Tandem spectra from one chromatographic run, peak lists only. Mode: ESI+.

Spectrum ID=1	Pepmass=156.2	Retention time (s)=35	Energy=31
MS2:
> 95.1	28
> 110.1	999
> 111.1	36

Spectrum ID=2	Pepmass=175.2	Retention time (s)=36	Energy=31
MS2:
> 60.1	472
> 70.2	57
> 112.1	53
> 114.2	48
> 115.2	28
> 116.1	519
> 130.2	379
> 140.1	26
> 157.2	773
> 158.1	999

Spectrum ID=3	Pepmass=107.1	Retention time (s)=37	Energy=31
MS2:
> 60.1	151
> 79.4	70
> 87.1	102
> 88.0	317
> 89.2	923
> 107.1	999

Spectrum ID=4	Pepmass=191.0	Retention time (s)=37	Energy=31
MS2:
> 123.0	999

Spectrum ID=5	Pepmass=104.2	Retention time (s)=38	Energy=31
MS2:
> 60.2	999
> 86.1	25
> 104.1	267

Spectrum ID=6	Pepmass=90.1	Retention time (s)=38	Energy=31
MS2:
> 62.1	24
> 72.1	999

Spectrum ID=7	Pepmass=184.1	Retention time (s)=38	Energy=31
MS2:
> 60.2	122
> 71.1	22
> 86.1	999
> 87.1	38
> 125.0	273
> 166.0	35

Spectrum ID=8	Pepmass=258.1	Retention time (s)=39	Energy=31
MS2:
> 104.1	999

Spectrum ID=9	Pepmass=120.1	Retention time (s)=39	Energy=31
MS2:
> 74.1	954
> 102.1	999

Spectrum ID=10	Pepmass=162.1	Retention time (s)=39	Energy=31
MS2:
> 60.1	918
> 61.2	31
> 85.1	54
> 102.1	259
> 103.1	999
> 104.1	40

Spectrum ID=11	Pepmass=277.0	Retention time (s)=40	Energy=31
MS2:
> 90.1	999
> 259.1	98

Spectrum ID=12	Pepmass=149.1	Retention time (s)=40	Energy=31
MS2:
> 102.1	181
> 103.2	20
> 130.0	999
> 131.1	140

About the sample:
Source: Rattus norvegicus
Acquired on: Thermo Q Exactive Orbitrap
Method: positive mode, reversed phase C18-PFP
Material: brain tissue
Run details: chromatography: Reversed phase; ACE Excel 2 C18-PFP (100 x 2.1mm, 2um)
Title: Cocaine administration and withdrawal
